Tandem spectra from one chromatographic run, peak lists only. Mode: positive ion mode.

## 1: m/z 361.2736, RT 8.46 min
67.0540 3 | 81.0683 6 | 105.0669 4 | 131.0849 4 | 159.1195 4 | 163.0755 24 | 163.1506 6 | 164.0784 18 | 203.1845 4 | 240.9848 10 | 269.2204 5 | 284.2815 4 | 300.9229 5 | 301.1393 83 | 302.1385 10 | 361.2752 100

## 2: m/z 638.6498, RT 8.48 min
59.0627 12 | 239.2289 8 | 264.2736 5 | 287.2682 4 | 301.1337 5 | 301.1494 11 | 311.2948 10 | 339.2801 8 | 339.2982 15 | 354.3245 6 | 523.4682 92 | 523.4990 16 | 529.5227 6 | 547.5663 6 | 571.5433 30 | 585.5898 8 | 589.5530 8 | 597.4635 6 | 603.5271 6 | 603.5684 69 | 620.5468 6 | 620.5942 10 | 621.3135 6 | 621.5241 8 | 621.5561 19 | 621.5955 29 | 621.6381 6 | 638.6412 100

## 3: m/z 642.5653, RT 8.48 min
339.2971 6 | 340.2936 10 | 341.2940 10 | 342.3041 17 | 343.3143 12 | 355.2997 4 | 369.3031 6 | 397.3288 7 | 523.4670 6 | 607.5546 100 | 625.5749 6

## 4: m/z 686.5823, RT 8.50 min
149.0221 14 | 167.0351 4 | 205.0878 5 | 261.1497 2 | 279.1586 18 | 391.2846 46 | 408.3109 2 | 635.3879 2 | 686.5824 100

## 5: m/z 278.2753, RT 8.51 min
149.0232 100 | 158.0121 6 | 205.0850 18

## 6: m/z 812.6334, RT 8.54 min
207.9975 6 | 264.2695 11 | 341.3056 7 | 392.2899 6 | 421.3683 11 | 423.3802 6 | 614.6247 8 | 627.5325 100 | 632.6358 24 | 671.6326 8 | 794.6845 55

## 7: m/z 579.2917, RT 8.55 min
301.1408 100 | 579.2974 14

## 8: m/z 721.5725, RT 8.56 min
59.0630 3 | 74.0972 1 | 88.1147 2 | 184.0709 1 | 451.2208 1 | 451.2386 1 | 580.5333 3 | 606.5165 1 | 606.5509 8 | 623.5054 1 | 630.6053 1 | 631.5845 1 | 633.6274 1 | 696.6320 1 | 704.5429 1 | 719.1553 1 | 719.4467 1 | 721.5646 100

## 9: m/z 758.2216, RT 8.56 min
147.0659 2 | 207.0323 1 | 221.0848 3 | 266.9985 1 | 281.0508 17 | 295.1022 1 | 326.9666 1 | 341.0184 9 | 355.0702 6 | 415.0339 6 | 429.0892 10 | 503.1058 15 | 741.1945 1 | 758.2217 100

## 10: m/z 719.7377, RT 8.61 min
88.1130 17 | 441.2961 6 | 578.5157 4 | 578.5376 8 | 604.5362 100 | 618.6177 4 | 621.4814 5 | 659.5889 5 | 684.6141 4 | 719.7398 91

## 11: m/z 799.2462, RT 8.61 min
59.0625 6 | 149.0226 4 | 167.0343 1 | 184.0726 2 | 261.1505 2 | 279.1639 2 | 391.2845 18 | 391.3239 1 | 392.2885 20 | 614.5292 3 | 619.6277 1 | 658.5892 1 | 717.6555 3 | 739.4463 3 | 739.6516 2 | 781.6602 4 | 799.2529 100

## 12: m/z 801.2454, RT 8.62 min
59.0640 7 | 184.0628 2 | 184.0764 6 | 393.2979 1 | 423.3730 1 | 616.5750 5 | 642.6490 1 | 642.6949 2 | 645.6500 1 | 658.6157 12 | 660.5521 2 | 660.6238 4 | 660.6622 10 | 660.6848 2 | 685.6582 1 | 714.4698 6 | 716.6536 3 | 716.6804 1 | 739.5172 2 | 741.5202 1 | 741.5687 5 | 741.6285 2 | 783.6555 3 | 783.6797 2 | 784.5131 1 | 784.6573 1 | 801.2459 100

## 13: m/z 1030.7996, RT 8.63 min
339.2883 5 | 575.5024 6 | 577.5187 100 | 605.5566 9 | 623.5066 12 | 651.5351 44 | 935.5572 6 | 995.7565 6 | 1013.7814 9

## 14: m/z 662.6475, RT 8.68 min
264.2674 26 | 278.2846 11 | 424.4337 5 | 626.6270 12 | 644.6290 100 | 662.6495 62

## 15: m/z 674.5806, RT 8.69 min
240.2693 7 | 389.3072 13 | 391.3246 5 | 417.3372 100 | 601.5943 6 | 657.5403 5 | 657.5833 16

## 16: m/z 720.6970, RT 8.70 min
184.0754 11 | 341.2995 6 | 342.3080 10 | 343.3105 6 | 418.3275 9 | 419.3402 7 | 579.5327 39 | 605.5472 100 | 685.6124 22 | 702.6813 4 | 703.4639 4 | 703.6120 41

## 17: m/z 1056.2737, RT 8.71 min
223.0619 1 | 266.9944 1 | 281.0421 2 | 281.0541 3 | 297.0719 2 | 341.0148 6 | 355.0700 11 | 371.0994 14 | 429.0871 7 | 445.1198 13 | 474.2744 1 | 503.1034 2 | 519.1290 3 | 603.5308 7 | 605.5552 4 | 651.5119 1 | 651.5353 8 | 662.5084 1 | 665.6251 2 | 856.9212 1 | 996.3452 1 | 996.4298 1 | 996.5234 4 | 996.6017 2 | 1008.1795 1 | 1039.6781 2 | 1039.7509 1 | 1056.2765 100

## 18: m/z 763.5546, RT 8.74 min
59.0630 2 | 101.1076 1 | 184.0725 2 | 577.5251 3 | 578.5233 29 | 681.5745 4 | 763.5474 100

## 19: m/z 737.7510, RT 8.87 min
88.1132 28 | 264.2672 3 | 614.6252 1 | 632.6328 20 | 650.6450 8 | 702.5829 2 | 720.5261 1 | 737.7473 100

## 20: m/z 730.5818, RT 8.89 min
184.0726 6 | 665.4262 4 | 670.4603 4 | 672.6230 84 | 672.6931 4 | 695.4766 5 | 730.5823 100

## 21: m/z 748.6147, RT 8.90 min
184.0724 1 | 385.2699 2 | 432.3497 16 | 492.3729 1 | 563.5020 3 | 628.5580 1 | 633.5768 1 | 650.5283 1 | 670.5544 1 | 670.5821 1 | 731.4443 1 | 746.1988 1 | 748.6089 100

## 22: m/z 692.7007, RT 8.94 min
59.0621 7 | 301.1408 18 | 302.1426 12 | 413.2644 38 | 414.2667 59 | 577.5176 97 | 675.4986 4 | 675.7019 6 | 692.6973 100

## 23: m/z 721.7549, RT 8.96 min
59.0631 4 | 88.1125 21 | 184.0717 2 | 339.2922 2 | 397.2742 31 | 451.2164 2 | 580.5389 6 | 606.5483 15 | 634.6495 8 | 686.6133 14 | 704.6268 6 | 704.6649 3 | 719.2932 3 | 721.7534 100

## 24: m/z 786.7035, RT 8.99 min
88.1132 8 | 184.0725 3 | 207.9983 2 | 579.5370 1 | 601.5175 2 | 699.4946 1 | 699.6059 2 | 769.6620 1 | 786.6980 100

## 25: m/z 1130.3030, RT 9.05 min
184.0713 2 | 281.0492 3 | 297.0837 1 | 341.0119 2 | 341.0330 1 | 355.0676 8 | 371.1013 15 | 429.0926 8 | 445.1179 9 | 503.1095 2 | 519.1458 2 | 1043.8047 3 | 1070.4868 1 | 1072.8296 1 | 1100.6201 1 | 1130.2958 100

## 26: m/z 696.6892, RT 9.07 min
282.2807 1 | 300.2896 2 | 579.5297 1 | 581.5410 21 | 660.6668 5 | 661.6279 2 | 678.6738 29 | 679.4413 2 | 696.6809 100

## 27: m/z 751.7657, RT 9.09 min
59.0620 2 | 88.1124 33 | 89.1151 3 | 361.2753 2 | 388.2933 3 | 566.5267 3 | 610.5236 4 | 631.5703 2 | 646.6509 10 | 653.5375 2 | 664.6627 5 | 691.5105 3 | 710.3811 4 | 711.3720 4 | 716.6013 3 | 716.7094 2 | 734.5461 2 | 734.6141 2 | 734.6911 3 | 751.7564 100

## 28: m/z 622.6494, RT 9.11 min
88.1136 1 | 268.2986 14 | 286.3104 4 | 311.2985 2 | 338.3365 1 | 354.3737 6 | 604.6373 21 | 605.5253 1 | 605.5757 1 | 605.6249 4 | 622.6443 100

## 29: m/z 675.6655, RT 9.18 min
360.3514 43 | 640.6270 100 | 658.6388 7 | 675.6646 14

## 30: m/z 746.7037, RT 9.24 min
88.0783 6 | 88.1130 40 | 89.0706 14 | 89.1154 5 | 184.0732 19 | 327.2798 9 | 605.4926 5 | 605.5375 16 | 605.5623 14 | 631.5421 5 | 640.6154 20 | 640.6439 14 | 664.6384 5 | 680.6223 100 | 686.6246 84 | 703.4648 8 | 729.5651 12 | 729.6008 16 | 729.7524 5 | 746.6958 100

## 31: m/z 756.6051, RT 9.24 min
337.2396 20 | 696.5801 36 | 756.6056 100

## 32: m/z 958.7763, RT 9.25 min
301.1403 26 | 680.6194 100 | 958.7736 44

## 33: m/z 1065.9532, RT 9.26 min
149.0226 13 | 167.0325 5 | 279.1632 6 | 360.3510 8 | 391.2836 100 | 408.3062 5 | 640.6258 84 | 675.6674 33 | 924.8168 7

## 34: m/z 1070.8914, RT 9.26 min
413.2661 75 | 663.4613 4 | 680.6224 78 | 1070.8983 100

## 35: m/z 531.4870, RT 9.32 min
81.0726 1 | 105.0013 2 | 123.1154 5 | 345.2123 1 | 448.2896 1 | 458.4163 1 | 471.1904 1 | 490.2722 1 | 494.9522 3 | 529.7906 1 | 531.4876 100

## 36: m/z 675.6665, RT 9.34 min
360.3518 15 | 640.6288 100 | 675.6631 16

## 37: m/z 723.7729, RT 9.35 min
59.0635 6 | 88.1127 26 | 337.2736 7 | 364.2602 6 | 426.3966 10 | 495.2678 22 | 551.3322 16 | 603.5192 7 | 603.5370 12 | 607.3854 22 | 608.5535 8 | 608.5721 18 | 625.5216 46 | 636.6650 8 | 663.4548 100 | 663.4973 8 | 664.6566 8 | 674.6662 21 | 687.6943 20 | 688.6240 29 | 688.6516 13 | 688.6859 10 | 705.6962 70 | 706.5012 9 | 706.6838 8 | 706.7047 11 | 707.4742 11 | 723.7661 87

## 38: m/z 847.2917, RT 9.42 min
184.0706 5 | 221.0825 11 | 222.0812 4 | 281.0476 4 | 282.0491 6 | 295.0997 9 | 296.1091 8 | 370.1176 5 | 491.3320 5 | 569.3807 4 | 591.4955 9 | 631.4863 5 | 646.5190 8 | 647.5135 4 | 662.6118 5 | 675.5268 10 | 689.5432 10 | 703.5417 6 | 719.5507 4 | 745.6293 4 | 760.5876 15 | 787.4697 4 | 797.6326 15 | 811.4751 8 | 817.6095 16 | 829.7175 5 | 830.2676 4 | 847.2911 100

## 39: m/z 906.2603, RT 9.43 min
147.0643 1 | 207.0334 1 | 221.0839 3 | 266.9973 1 | 281.0520 4 | 295.1054 1 | 341.0177 4 | 355.0698 10 | 415.0400 1 | 429.0884 16 | 489.0533 1 | 503.1079 2 | 889.2269 2 | 906.2561 100

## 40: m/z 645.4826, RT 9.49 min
123.1147 1 | 149.1359 2 | 169.0841 1 | 181.0786 1 | 197.0795 21 | 237.1066 3 | 249.1081 1 | 367.2514 4 | 367.3337 1 | 443.3074 2 | 459.1127 1 | 460.2771 1 | 467.2946 1 | 501.4405 2 | 543.4898 2 | 585.1821 2 | 613.4691 3 | 627.6378 2 | 645.4859 100

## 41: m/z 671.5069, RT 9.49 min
120.9669 7 | 121.0997 5 | 187.1378 19 | 197.0815 38 | 263.1293 8 | 297.2549 11 | 301.1381 9 | 393.2943 59 | 393.3245 5 | 413.2557 25 | 461.4140 13 | 489.4329 8 | 532.0009 6 | 532.4951 71 | 532.9944 52 | 551.4949 49 | 551.5138 41 | 551.5363 6 | 552.5055 6 | 573.4553 24 | 573.4857 100 | 639.4706 13 | 653.5083 9 | 654.4305 6 | 654.6146 6 | 654.6580 13

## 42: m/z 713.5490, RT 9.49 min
197.0804 19 | 411.3384 2 | 411.3519 3 | 412.3507 5 | 439.3686 2 | 439.3886 4 | 440.3661 4 | 440.3918 7 | 457.2015 2 | 461.4053 3 | 467.4080 8 | 468.4182 9 | 495.4339 3 | 495.4540 3 | 496.4196 2 | 496.4445 6 | 524.4750 2 | 552.4885 3 | 552.5207 4 | 579.5179 3 | 580.5334 5 | 640.6060 4 | 649.4968 1 | 681.5294 5 | 695.5273 1 | 695.6249 1 | 711.2711 2 | 713.5472 100

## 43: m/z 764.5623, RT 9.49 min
102.1286 4 | 493.4234 100 | 519.4379 45 | 521.4551 61 | 547.4703 24 | 579.5318 52 | 764.5635 52

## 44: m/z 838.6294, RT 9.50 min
521.2563 6 | 523.4557 4 | 523.4839 5 | 547.4761 6 | 551.5036 16 | 565.4802 23 | 593.5009 6 | 653.5486 100 | 761.5048 53 | 773.5370 50 | 773.5915 4 | 779.6204 7 | 791.5496 31 | 821.5910 4 | 821.7203 6

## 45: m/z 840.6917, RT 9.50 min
551.5009 13 | 567.5565 6 | 655.5640 98 | 763.5111 9 | 775.5383 8 | 793.5662 6 | 823.7051 7 | 823.7308 4 | 840.6946 100

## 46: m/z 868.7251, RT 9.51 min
74.0990 2 | 549.4877 8 | 551.5067 13 | 577.5215 15 | 579.5317 2 | 595.5201 2 | 683.5965 44 | 705.6782 2 | 781.5298 4 | 783.6231 3 | 803.4935 7 | 803.5488 2 | 808.5989 2 | 833.7541 3 | 833.7858 3 | 851.7611 10 | 868.7218 100

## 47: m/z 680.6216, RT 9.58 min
439.2011 3 | 495.2649 14 | 551.3267 14 | 607.3915 23 | 663.4523 78 | 663.6623 4 | 680.6187 100

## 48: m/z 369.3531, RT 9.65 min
88.1129 25 | 89.1158 10 | 90.1158 3 | 95.0866 3 | 119.0895 5 | 123.1205 5 | 135.1109 4 | 147.1149 3 | 161.1262 5 | 164.9539 30 | 175.1501 5 | 177.1676 5 | 203.1836 5 | 217.1892 4 | 229.1955 3 | 237.1100 4 | 243.2168 4 | 266.9770 62 | 267.0107 3 | 287.2911 5 | 301.1440 14 | 308.9759 4 | 324.3254 12 | 352.2310 6 | 369.3546 100

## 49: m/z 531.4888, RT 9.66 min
81.0724 1 | 123.1165 4 | 449.3669 1 | 494.9454 5 | 495.4513 4 | 513.1771 1 | 513.5145 1 | 531.4866 100

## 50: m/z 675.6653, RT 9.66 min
360.3502 15 | 640.6307 100

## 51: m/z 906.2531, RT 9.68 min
221.0865 3 | 281.0479 4 | 341.0137 2 | 355.0685 11 | 400.9751 2 | 429.0916 16 | 503.1004 1 | 503.1318 1 | 824.7508 1 | 853.7915 1 | 871.7864 2 | 871.8203 2 | 889.7957 1 | 889.8420 2 | 906.2451 100

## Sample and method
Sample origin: Mus musculus
This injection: treatment: adipocyte conditioned medium, BSA; genotype: wild type; material: macrophages; method: QTOF positive mode
Data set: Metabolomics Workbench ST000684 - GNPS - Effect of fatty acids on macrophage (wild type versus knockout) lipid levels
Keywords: Metabolomics Workbench, ST000684, MS analysis
